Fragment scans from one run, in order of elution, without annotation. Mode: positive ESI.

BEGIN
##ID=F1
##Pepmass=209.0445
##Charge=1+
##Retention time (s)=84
peak_mz;I
65.039;12
68.998;153
79.055;30
91.055;11
93.034;13
95.050;62
107.050;46
111.045;16
119.049;12
121.029;44
123.044;28
135.044;172
137.060;17
163.039;294
165.055;198
167.034;78
175.050;17
181.050;187
191.034;310
209.045;999
END

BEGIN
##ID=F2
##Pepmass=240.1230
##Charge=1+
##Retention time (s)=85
peak_mz;I
67.055;10
68.998;8
69.034;55
70.066;105
95.050;45
105.070;106
111.044;10
123.044;10
133.065;48
138.055;52
150.067;30
151.076;40
154.086;54
161.060;25
163.075;48
164.071;17
177.091;34
178.086;13
178.099;89
179.071;69
179.094;281
180.037;10
180.066;28
180.101;17
190.123;21
205.086;16
206.117;19
207.125;818
208.097;86
222.112;75
223.096;180
240.123;999
END

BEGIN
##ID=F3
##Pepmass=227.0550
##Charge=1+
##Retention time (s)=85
peak_mz;I
68.998;72
79.055;14
91.055;12
95.050;27
107.050;27
111.044;13
121.029;41
123.044;22
135.044;186
137.060;13
163.039;363
165.055;122
167.034;89
181.050;450
191.034;169
209.045;999
END

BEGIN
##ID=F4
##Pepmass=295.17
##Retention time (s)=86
peak_mz;I
69.071;20
70.066;12
86.097;999
91.058;28
120.081;25
123.045;18
136.076;83
165.055;36
182.081;145
225.043;63
227.022;13
249.159;15
END

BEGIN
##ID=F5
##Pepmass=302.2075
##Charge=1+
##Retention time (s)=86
peak_mz;I
55.055;33
69.071;26
70.066;28
72.082;483
86.097;999
185.165;685
189.124;134
199.181;136
213.160;486
227.175;91
302.209;62
END

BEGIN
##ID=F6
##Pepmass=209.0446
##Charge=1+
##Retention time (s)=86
peak_mz;I
67.055;6
68.998;135
79.055;26
91.055;13
93.034;10
95.050;51
107.050;36
111.044;12
121.029;40
123.044;39
135.044;145
137.060;17
149.024;5
163.039;276
165.055;201
167.034;71
175.050;11
181.049;185
191.034;315
209.045;999
END

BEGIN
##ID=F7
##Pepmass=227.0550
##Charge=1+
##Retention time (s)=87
peak_mz;I
68.998;58
79.055;11
86.097;19
95.050;29
107.050;26
111.044;13
121.029;20
123.044;19
135.044;162
137.060;11
163.039;328
165.055;110
167.034;79
181.050;449
191.034;155
209.045;999
END

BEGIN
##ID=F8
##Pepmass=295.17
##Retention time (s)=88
peak_mz;I
86.097;999
91.058;13
119.050;17
120.081;14
121.085;12
123.044;16
136.076;77
165.055;34
182.081;150
225.043;33
249.160;18
END

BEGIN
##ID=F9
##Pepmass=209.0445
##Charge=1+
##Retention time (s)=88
peak_mz;I
65.039;5
67.055;9
68.998;118
77.039;6
79.055;23
91.055;14
93.034;13
95.050;53
107.049;36
111.044;11
121.029;38
123.044;31
135.044;155
137.060;19
163.039;267
165.055;211
167.034;63
175.050;12
181.050;183
191.034;279
209.045;999
END

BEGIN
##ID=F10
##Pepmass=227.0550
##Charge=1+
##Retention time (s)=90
peak_mz;I
68.998;76
79.055;13
86.097;19
95.050;29
107.050;30
121.029;25
123.044;16
135.044;166
137.060;17
163.039;328
165.055;100
167.034;74
181.050;460
191.034;155
209.045;999
END

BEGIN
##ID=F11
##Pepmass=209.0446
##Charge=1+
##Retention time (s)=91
peak_mz;I
65.039;12
68.998;136
79.055;24
91.055;10
93.034;11
95.050;46
107.049;36
111.044;12
119.050;9
120.081;7
121.029;44
123.044;30
135.044;147
137.060;12
153.055;8
163.039;254
165.055;197
167.034;68
175.050;14
181.049;180
191.034;288
209.044;999
END

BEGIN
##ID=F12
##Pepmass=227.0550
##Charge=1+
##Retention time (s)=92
peak_mz;I
68.998;75
70.066;13
79.055;25
86.097;57
91.055;15
95.050;31
107.049;32
121.029;25
123.044;20
135.044;172
137.060;12
163.039;344
165.055;125
167.034;90
181.050;460
191.034;146
209.045;999
END

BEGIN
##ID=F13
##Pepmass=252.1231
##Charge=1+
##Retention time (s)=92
peak_mz;I
68.998;22
70.066;97
79.055;14
82.066;9
84.081;10
86.097;10
91.055;44
95.050;49
99.045;20
105.070;13
107.050;14
107.086;21
110.061;23
119.086;171
121.029;10
121.065;10
129.070;10
137.060;44
138.055;77
139.039;11
141.055;32
147.080;73
154.086;38
156.065;25
163.039;11
165.091;36
175.075;48
180.066;117
183.065;9
192.103;9
193.086;230
210.113;13
223.096;9
234.113;120
235.097;256
252.123;999
END

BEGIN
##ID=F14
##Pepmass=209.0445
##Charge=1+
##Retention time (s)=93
peak_mz;I
67.055;8
68.998;153
79.055;25
91.055;12
93.034;11
95.050;65
107.050;42
111.044;15
119.049;13
120.081;10
121.029;40
123.044;38
135.044;187
137.060;17
147.044;8
149.023;8
163.039;278
165.055;197
167.034;72
175.050;13
181.049;163
191.034;287
209.045;999
END

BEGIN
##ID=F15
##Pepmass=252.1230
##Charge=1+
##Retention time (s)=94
peak_mz;I
57.034;6
67.055;14
68.998;23
70.066;90
72.081;17
91.055;34
93.070;7
95.050;40
99.044;21
105.034;6
107.050;14
107.086;19
110.060;26
112.076;6
119.086;157
121.028;18
121.065;7
137.060;38
138.055;75
141.055;30
147.080;69
152.071;5
154.087;40
156.066;17
162.055;7
163.039;13
165.091;27
175.075;45
180.066;115
183.065;7
193.086;234
210.112;16
223.096;8
234.112;122
235.096;276
252.123;999
END

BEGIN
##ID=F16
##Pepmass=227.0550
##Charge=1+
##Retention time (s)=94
peak_mz;I
68.998;62
70.066;11
79.055;14
86.097;105
95.050;28
107.050;22
111.044;10
121.028;23
123.044;15
135.044;141
163.039;279
165.055;97
167.034;77
181.049;425
191.034;122
199.180;12
209.044;999
END

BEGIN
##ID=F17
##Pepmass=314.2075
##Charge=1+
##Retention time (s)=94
peak_mz;I
55.055;24
70.066;999
72.082;205
86.097;14
116.071;43
169.133;213
171.149;19
197.128;222
215.139;610
217.155;18
253.998;14
314.207;431
END

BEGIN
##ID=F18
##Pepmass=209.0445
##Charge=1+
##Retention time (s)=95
peak_mz;I
68.998;131
79.055;18
91.055;12
93.034;8
95.050;51
107.050;34
111.044;10
119.049;8
120.081;8
121.029;33
123.044;31
135.044;147
137.059;18
163.039;262
165.055;197
166.026;8
167.034;66
175.050;10
181.049;168
191.034;267
203.939;10
209.045;999
END

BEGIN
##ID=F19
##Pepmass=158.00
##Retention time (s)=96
peak_mz;I
78.998;145
97.008;496
106.992;258
111.023;20
121.008;14
125.003;999
130.065;12
139.018;49
148.018;13
158.003;29
END

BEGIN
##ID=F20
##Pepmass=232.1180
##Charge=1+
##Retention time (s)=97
peak_mz;I
56.050;56
57.071;40
65.039;16
67.055;217
69.034;11
70.066;13
71.050;95
72.081;10
84.045;16
85.053;10
85.065;58
87.045;154
95.050;198
102.055;723
113.060;999
120.066;993
128.071;32
159.100;11
214.107;14
232.118;65
END

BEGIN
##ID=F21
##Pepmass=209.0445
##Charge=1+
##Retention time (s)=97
peak_mz;I
65.039;8
68.998;121
79.055;25
91.055;14
93.034;11
95.050;62
107.050;34
110.072;15
111.044;11
119.049;9
120.081;27
121.029;44
123.044;26
135.044;143
137.060;16
149.023;8
156.077;18
163.039;235
165.055;181
167.034;60
175.050;13
181.050;138
191.034;277
203.938;10
209.044;999
END

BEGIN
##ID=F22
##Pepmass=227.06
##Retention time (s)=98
peak_mz;I
68.998;54
69.071;34
70.066;28
79.055;19
86.097;347
95.049;27
107.050;29
110.071;14
121.029;28
123.044;13
135.044;155
137.107;29
149.107;44
156.077;23
163.039;318
163.122;24
165.055;114
167.034;73
181.049;440
191.034;105
191.118;42
199.181;45
209.045;999
209.128;35
END

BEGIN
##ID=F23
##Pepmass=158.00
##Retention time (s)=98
peak_mz;I
60.987;15
78.998;137
95.050;13
97.008;464
106.992;261
111.024;22
121.007;12
125.003;999
130.065;10
139.018;49
148.019;13
158.003;22
END

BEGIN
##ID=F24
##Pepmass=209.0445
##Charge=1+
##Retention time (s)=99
peak_mz;I
65.971;13
67.055;8
68.998;126
70.066;7
79.055;25
86.097;8
91.055;14
93.034;10
95.050;50
107.050;35
110.071;10
111.044;8
119.049;8
120.081;14
121.029;34
123.044;25
135.044;144
137.060;16
149.023;10
156.077;10
163.039;231
165.055;174
167.034;65
175.050;11
181.049;156
185.927;7
191.034;212
203.938;24
209.044;999
END

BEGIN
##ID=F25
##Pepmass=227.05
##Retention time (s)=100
peak_mz;I
68.998;70
69.071;37
70.066;37
79.055;23
86.097;999
95.050;27
107.049;35
111.044;18
121.029;21
123.044;19
123.080;43
135.044;180
137.060;10
149.096;10
149.108;22
156.077;10
163.039;291
163.123;17
165.055;110
167.034;77
169.086;28
181.049;395
191.034;111
191.118;22
199.180;113
203.938;24
209.045;914
209.129;22
END

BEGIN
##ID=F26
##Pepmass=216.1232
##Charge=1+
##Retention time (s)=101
peak_mz;I
57.071;33
65.039;12
65.965;14
67.055;174
69.034;21
70.066;14
71.050;298
84.081;27
85.065;55
86.061;971
86.097;41
95.050;158
104.071;510
113.060;999
128.071;58
142.086;11
147.113;10
170.080;45
198.113;77
216.123;323
END

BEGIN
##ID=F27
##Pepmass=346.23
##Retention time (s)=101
peak_mz;I
69.071;49
70.066;24
72.081;29
86.061;12
86.097;999
120.066;29
121.065;22
199.180;405
215.139;44
227.175;450
233.150;35
247.129;19
328.223;90
346.235;69
END

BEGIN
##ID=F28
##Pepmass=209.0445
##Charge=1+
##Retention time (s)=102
peak_mz;I
65.039;7
68.998;130
70.066;19
79.055;27
91.054;14
93.034;9
95.050;53
107.050;43
111.045;17
119.049;11
120.081;14
121.029;38
123.044;30
135.044;146
137.060;16
149.023;9
163.039;244
165.055;174
167.034;67
175.051;13
181.050;140
181.097;11
185.928;11
191.034;195
203.938;34
209.045;999
END

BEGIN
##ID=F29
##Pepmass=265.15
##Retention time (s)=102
peak_mz;I
55.055;63
70.066;19
72.081;999
103.055;13
120.081;321
166.086;138
219.149;17
END

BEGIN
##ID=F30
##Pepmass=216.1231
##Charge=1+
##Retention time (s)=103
peak_mz;I
57.071;34
65.965;26
67.055;169
69.034;30
70.066;20
71.050;329
84.081;18
85.065;44
86.061;965
86.097;22
95.050;172
104.071;513
113.060;999
128.071;66
142.086;19
170.079;18
198.112;81
216.123;340
END

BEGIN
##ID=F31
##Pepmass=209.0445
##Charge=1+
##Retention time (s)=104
peak_mz;I
66.034;7
66.038;8
68.998;131
70.066;18
79.055;26
84.045;9
91.055;18
93.034;8
95.050;48
107.050;40
111.044;13
119.049;10
120.081;9
121.028;34
123.044;30
135.044;148
137.023;7
137.060;15
156.076;7
163.039;230
165.055;186
167.034;65
175.050;12
181.050;140
181.097;12
185.928;14
191.034;177
203.938;52
209.044;999
END

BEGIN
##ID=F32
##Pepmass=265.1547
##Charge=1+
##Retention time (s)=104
peak_mz;I
55.055;78
57.058;10
72.082;999
120.081;133
166.086;137
219.150;12
265.154;79
END

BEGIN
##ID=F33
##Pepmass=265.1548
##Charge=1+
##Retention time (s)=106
peak_mz;I
55.055;84
70.066;32
72.081;999
86.097;16
120.081;290
152.032;16
166.086;153
219.150;14
265.155;126
END

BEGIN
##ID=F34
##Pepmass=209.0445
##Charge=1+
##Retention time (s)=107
peak_mz;I
67.055;5
68.998;92
70.066;13
79.055;26
91.055;6
93.034;6
95.050;48
107.050;33
111.044;13
119.049;9
121.029;32
123.044;22
135.044;141
137.023;6
137.060;11
163.039;270
165.055;150
167.034;59
175.050;11
181.050;135
185.928;17
191.034;155
191.082;11
203.938;60
209.044;999
END

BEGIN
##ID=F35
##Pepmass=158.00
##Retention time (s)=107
peak_mz;I
60.987;11
78.998;147
97.008;483
106.992;280
111.024;18
121.008;17
125.003;999
130.065;13
139.018;58
148.018;15
158.003;22
END

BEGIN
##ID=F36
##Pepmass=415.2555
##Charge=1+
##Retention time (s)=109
peak_mz;I
66.042;37
70.066;777
72.082;71
74.061;32
84.045;25
86.097;65
101.071;10
116.071;24
128.107;28
129.102;13
173.128;116
201.123;27
215.139;999
229.155;46
300.155;30
415.261;74
END

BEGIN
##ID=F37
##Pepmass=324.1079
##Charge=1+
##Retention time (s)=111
peak_mz;I
70.066;63
74.024;50
84.081;11
86.097;30
108.045;11
113.060;11
120.081;18
187.076;51
189.054;17
197.060;29
211.106;49
214.087;44
215.070;166
217.050;17
233.081;16
242.081;53
243.064;14
260.092;88
306.097;999
324.108;337
END

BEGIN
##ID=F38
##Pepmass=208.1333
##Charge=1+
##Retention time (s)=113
peak_mz;I
67.055;10
70.066;29
91.055;13
95.050;19
105.070;22
107.086;21
111.044;19
117.070;18
119.086;9
121.065;17
130.078;14
135.080;253
145.101;117
151.075;105
158.073;21
163.075;52
163.112;56
165.091;39
173.096;70
174.984;10
176.083;31
179.107;14
184.969;16
190.123;18
191.107;932
208.133;999
END

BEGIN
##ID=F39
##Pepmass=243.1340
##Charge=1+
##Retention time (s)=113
peak_mz;I
56.050;32
84.045;929
86.097;999
129.066;78
132.102;704
141.066;73
197.128;740
225.124;51
243.134;231
END

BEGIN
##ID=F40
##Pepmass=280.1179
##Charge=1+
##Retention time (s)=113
peak_mz;I
56.050;17
70.066;31
133.065;13
145.065;14
149.024;12
150.027;11
171.081;12
173.060;11
175.075;75
177.055;12
187.075;19
189.055;11
189.091;13
199.075;20
205.050;16
215.070;143
217.086;172
221.081;13
233.081;26
236.128;24
238.108;50
241.987;11
244.098;15
245.081;95
252.979;35
253.988;29
262.107;999
270.990;37
274.985;21
280.118;429
END

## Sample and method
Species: Penicillium brevicompactum
Acquired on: Q Exactive Plus
Preparation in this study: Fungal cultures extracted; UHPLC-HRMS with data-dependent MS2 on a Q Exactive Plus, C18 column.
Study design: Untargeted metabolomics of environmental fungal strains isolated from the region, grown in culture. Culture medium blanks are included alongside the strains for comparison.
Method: UHPLC-HRMS ddMS2 C18 Q Exactive Plus
Dataset: environmental fungi dataset 01
Accession: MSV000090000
